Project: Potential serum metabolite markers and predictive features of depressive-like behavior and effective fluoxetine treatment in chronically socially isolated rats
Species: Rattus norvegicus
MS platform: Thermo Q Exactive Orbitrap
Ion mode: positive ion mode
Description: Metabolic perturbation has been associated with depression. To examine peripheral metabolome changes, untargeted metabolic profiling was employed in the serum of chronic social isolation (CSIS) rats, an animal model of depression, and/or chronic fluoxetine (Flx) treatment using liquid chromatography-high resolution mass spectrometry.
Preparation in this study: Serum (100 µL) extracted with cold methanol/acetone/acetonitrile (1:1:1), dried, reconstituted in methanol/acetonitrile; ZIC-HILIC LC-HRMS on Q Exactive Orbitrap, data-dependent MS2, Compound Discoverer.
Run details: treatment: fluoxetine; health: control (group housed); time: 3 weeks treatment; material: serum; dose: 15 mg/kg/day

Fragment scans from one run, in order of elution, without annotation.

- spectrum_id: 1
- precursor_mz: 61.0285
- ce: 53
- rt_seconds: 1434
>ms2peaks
61.0401 (100)
61.0623 (1)
61.0846 (2)

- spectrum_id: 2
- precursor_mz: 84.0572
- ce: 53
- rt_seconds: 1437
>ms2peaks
56.0500 (100)
60.8996 (18)

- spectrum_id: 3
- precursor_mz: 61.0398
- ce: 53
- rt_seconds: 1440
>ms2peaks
61.0401 (100)
61.0846 (2)

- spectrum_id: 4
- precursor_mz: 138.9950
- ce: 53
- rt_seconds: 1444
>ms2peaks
66.4229 (72)
81.7424 (76)
91.9508 (100)
114.1926 (87)

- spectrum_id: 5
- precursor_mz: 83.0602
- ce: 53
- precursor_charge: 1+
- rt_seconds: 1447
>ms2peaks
74.0969 (25)
83.0606 (100)

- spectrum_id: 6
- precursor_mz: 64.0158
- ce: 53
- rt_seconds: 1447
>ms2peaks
50.4326 (100)
60.0322 (99)

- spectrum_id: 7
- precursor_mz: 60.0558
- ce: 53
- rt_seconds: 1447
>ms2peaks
60.0448 (21)
60.0561 (100)
60.0812 (23)

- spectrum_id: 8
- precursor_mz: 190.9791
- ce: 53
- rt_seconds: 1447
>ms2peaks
54.7940 (68)
62.5420 (70)
71.8455 (85)
73.7715 (84)
84.5620 (73)
105.9631 (100)
108.8405 (90)
119.5637 (76)

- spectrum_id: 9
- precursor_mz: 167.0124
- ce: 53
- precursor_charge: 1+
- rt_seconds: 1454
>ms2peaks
69.4546 (29)
84.9599 (51)
126.0189 (100)
139.0802 (34)
145.2736 (36)

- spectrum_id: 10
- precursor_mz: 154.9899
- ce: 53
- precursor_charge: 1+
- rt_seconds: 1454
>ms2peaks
72.9373 (100)
111.0925 (61)
114.0918 (71)

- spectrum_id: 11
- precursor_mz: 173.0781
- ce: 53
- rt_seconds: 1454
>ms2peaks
78.9672 (55)
86.0969 (100)
150.8080 (61)
173.0794 (94)

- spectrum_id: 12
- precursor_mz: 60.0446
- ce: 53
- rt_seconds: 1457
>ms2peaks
60.0448 (22)
60.0561 (100)
60.0812 (26)

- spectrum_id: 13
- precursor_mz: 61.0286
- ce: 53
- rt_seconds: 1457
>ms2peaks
52.9263 (100)

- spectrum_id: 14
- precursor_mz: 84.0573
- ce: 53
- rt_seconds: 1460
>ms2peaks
56.0500 (100)
59.3550 (22)
60.7434 (20)

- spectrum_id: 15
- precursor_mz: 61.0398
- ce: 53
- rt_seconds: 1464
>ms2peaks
61.0401 (100)
61.0844 (2)

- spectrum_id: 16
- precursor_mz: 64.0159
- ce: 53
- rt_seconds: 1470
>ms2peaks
63.1964 (94)
64.0188 (100)

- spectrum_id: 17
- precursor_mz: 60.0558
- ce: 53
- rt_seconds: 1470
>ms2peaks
60.0448 (22)
60.0561 (100)
60.0812 (25)

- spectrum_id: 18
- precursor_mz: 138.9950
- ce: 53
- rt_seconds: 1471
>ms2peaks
66.6841 (69)
82.5123 (76)
82.5873 (68)
94.2133 (83)
100.1633 (89)
104.2603 (72)
110.1224 (100)

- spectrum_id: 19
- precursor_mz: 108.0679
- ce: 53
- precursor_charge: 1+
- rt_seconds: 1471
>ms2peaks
54.5610 (67)
58.3353 (66)
61.0038 (66)
68.1944 (67)
68.6042 (71)
70.6644 (69)
91.9499 (100)

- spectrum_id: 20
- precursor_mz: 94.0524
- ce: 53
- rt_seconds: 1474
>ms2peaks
55.0186 (95)
62.7173 (85)
63.1379 (100)
75.2405 (95)
83.7422 (98)
91.9493 (97)

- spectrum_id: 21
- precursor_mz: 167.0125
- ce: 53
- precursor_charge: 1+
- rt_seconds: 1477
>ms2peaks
52.4212 (65)
56.3477 (68)
74.7143 (87)
86.7158 (93)
92.8295 (80)
99.2313 (83)
103.3122 (87)
126.0184 (100)
158.8374 (91)

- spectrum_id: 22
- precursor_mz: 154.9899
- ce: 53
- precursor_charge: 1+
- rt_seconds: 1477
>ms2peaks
50.1265 (67)
51.7127 (73)
55.5609 (79)
59.3068 (70)
69.9804 (74)
72.5443 (82)
72.9375 (100)
80.4983 (81)
89.5257 (83)
112.7700 (84)

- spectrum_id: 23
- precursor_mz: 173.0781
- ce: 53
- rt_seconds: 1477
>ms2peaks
86.0966 (71)
139.9965 (48)
144.8553 (53)
173.0792 (100)

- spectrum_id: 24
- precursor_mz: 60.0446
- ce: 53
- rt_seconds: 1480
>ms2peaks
60.0448 (24)
60.0561 (100)
60.0812 (26)

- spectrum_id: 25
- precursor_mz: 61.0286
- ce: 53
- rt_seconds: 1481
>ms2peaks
61.0401 (100)

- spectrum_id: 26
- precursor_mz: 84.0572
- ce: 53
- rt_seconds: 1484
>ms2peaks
56.0499 (100)
76.0092 (22)

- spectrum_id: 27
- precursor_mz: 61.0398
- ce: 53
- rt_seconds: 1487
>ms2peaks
61.0401 (100)
61.0846 (1)

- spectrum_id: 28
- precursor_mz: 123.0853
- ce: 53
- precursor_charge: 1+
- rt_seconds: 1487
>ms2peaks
80.0497 (77)
96.0449 (100)
99.9792 (38)
105.1080 (36)

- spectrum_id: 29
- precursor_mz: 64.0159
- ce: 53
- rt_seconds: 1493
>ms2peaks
51.7075 (72)
52.1222 (75)
54.2057 (85)
54.6915 (86)
55.2413 (100)

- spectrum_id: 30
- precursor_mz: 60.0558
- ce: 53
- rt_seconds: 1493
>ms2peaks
60.0448 (25)
60.0561 (100)
60.0812 (26)

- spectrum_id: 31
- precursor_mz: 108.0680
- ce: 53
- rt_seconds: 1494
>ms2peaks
69.9924 (81)
78.2162 (100)

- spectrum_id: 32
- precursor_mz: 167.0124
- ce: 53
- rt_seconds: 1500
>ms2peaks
91.0502 (69)
101.5417 (69)
102.2657 (61)
104.4419 (64)
123.9392 (66)
126.0188 (100)
144.6753 (61)

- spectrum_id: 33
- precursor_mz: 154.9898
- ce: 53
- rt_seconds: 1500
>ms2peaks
72.0549 (68)
72.9374 (68)
114.0920 (100)
121.9352 (66)

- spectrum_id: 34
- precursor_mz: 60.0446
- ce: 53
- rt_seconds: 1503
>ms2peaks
60.0448 (26)
60.0561 (100)
60.0812 (32)

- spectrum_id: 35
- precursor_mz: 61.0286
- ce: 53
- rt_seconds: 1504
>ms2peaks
51.9531 (100)

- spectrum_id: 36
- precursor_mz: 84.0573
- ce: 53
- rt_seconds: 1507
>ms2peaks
56.0499 (100)
60.0388 (21)

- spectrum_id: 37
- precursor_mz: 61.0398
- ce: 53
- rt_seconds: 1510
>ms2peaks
61.0401 (100)
61.0846 (1)

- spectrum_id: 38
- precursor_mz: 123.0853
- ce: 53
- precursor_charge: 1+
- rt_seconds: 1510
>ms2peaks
56.1110 (60)
61.3184 (59)
80.0497 (100)
96.0452 (83)

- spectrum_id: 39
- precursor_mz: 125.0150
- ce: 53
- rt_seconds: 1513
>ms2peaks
53.9202 (25)
56.9763 (28)
69.0450 (43)
84.0810 (30)
89.0389 (49)
125.0158 (100)

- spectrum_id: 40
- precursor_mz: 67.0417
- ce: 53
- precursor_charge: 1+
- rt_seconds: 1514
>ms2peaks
51.5615 (93)
62.8233 (100)
